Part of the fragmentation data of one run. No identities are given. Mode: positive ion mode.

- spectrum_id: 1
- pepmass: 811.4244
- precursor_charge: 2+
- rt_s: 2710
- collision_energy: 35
Ion m/z|rel. int.
666.2383|15
680.2645|48
681.0051|16
723.0475|14
727.6942|5
736.7642|100
737.4724|37
788.4991|23
794.0880|8
1065.4834|6
1066.4722|9
1164.6608|11
1165.5547|18
1166.5065|8
1222.4739|7

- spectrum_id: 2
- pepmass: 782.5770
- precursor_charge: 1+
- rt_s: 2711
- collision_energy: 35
Ion m/z|rel. int.
277.0808|4
320.2561|5
387.4092|10
502.5019|6
504.2934|9
520.4109|4
553.4590|16
555.0049|5
643.4132|100
695.2816|5
723.4715|6
748.1733|5
752.7165|4
766.3708|28

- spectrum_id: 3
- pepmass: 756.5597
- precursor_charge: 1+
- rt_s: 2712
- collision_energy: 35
Ion m/z|rel. int.
217.1579|8
293.1822|10
337.0679|36
419.0707|4
431.3892|7
478.5112|36
496.3483|64
500.2242|100
522.4288|7
573.4212|12
586.4454|15
606.6256|43
615.2967|63
644.4982|8
658.4440|25
672.4228|13
713.0540|16
737.9347|19

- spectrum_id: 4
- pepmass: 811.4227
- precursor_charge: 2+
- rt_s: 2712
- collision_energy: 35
Ion m/z|rel. int.
666.3066|17
679.8118|8
680.4807|49
722.8368|13
736.7714|100
737.4995|32
788.5576|22
793.6626|12
995.4158|5
1066.4888|6
1164.5232|10
1165.5698|17
1166.5264|6
1221.6444|4
1222.5621|9
1223.4937|4

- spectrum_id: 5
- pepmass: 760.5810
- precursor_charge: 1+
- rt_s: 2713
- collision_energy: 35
Ion m/z|rel. int.
283.0199|9
450.8619|15
461.2268|7
478.5432|8
479.8802|10
480.5270|9
496.4432|7
497.1554|13
498.0557|13
503.3338|17
504.3973|26
575.4846|100
577.3843|11
601.6146|11
619.1911|20
642.5878|7
656.8239|20
662.4601|17
735.2713|9
742.4415|35
743.3881|19

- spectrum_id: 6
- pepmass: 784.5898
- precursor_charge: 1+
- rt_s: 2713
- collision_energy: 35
Ion m/z|rel. int.
491.1573|6
504.4398|7
515.4293|5
522.2797|8
543.4053|5
599.7960|5
625.5407|10
643.3392|100
644.9568|4
663.2164|8
666.3797|5
686.5405|6
695.2988|7
723.3411|11
748.3597|9
766.4543|31

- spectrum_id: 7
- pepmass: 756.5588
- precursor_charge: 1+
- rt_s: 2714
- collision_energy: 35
Ion m/z|rel. int.
266.0960|4
319.2656|10
351.3857|6
369.4432|7
460.1750|6
470.7351|4
478.3448|31
479.1551|5
496.2408|69
499.5815|5
500.3877|100
517.9703|10
561.5582|5
573.2195|14
576.7385|6
596.3652|9
615.3149|26
658.5368|6
713.2947|13
738.8472|15

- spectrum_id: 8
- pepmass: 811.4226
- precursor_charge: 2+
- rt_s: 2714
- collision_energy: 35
Ion m/z|rel. int.
666.4380|10
680.3857|46
723.0167|14
736.8902|100
737.9188|6
788.2966|12
789.1580|4
793.5755|9
1164.4849|5
1165.4783|13
1166.4825|4
1222.5151|8

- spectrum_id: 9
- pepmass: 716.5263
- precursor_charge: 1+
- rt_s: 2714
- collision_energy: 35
Ion m/z|rel. int.
575.4554|100

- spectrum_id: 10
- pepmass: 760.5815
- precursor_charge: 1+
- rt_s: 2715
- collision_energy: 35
Ion m/z|rel. int.
291.1639|6
319.2168|15
336.9610|10
385.1423|4
437.5284|8
441.3506|6
464.1750|5
478.4141|7
480.3790|8
496.4847|10
498.0203|16
501.2365|5
502.1642|4
503.2812|19
504.3059|66
508.5878|6
547.0690|6
559.3813|5
575.5496|100
576.6717|7
583.2658|10
587.9932|8
602.3571|4
603.6528|9
613.4161|6
619.4567|56
714.5385|4
733.0955|6
742.3740|16

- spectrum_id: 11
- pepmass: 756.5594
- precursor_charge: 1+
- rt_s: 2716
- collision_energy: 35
Ion m/z|rel. int.
385.4041|18
407.3762|33
440.3658|9
478.2382|100
494.1927|23
496.3611|59
500.3359|87
501.4159|10
507.0707|15
518.4462|10
520.3148|44
530.9260|22
571.7839|11
575.7001|64
607.2413|15
613.6807|19
615.5342|70
672.6188|18
678.6268|14
681.2608|31
692.2209|15
711.0524|15
735.1332|50
737.2499|49
738.2889|13
741.0583|26

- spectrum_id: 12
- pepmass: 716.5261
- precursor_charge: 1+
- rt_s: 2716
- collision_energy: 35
Ion m/z|rel. int.
575.4165|100

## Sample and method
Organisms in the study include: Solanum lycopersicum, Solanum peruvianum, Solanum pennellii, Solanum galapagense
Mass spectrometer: LTQ-FT (Thermo Fisher Scientific)
This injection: cultivar: Micro-Tom; tissue: fruit; organism: Solanum lycopersicum
Data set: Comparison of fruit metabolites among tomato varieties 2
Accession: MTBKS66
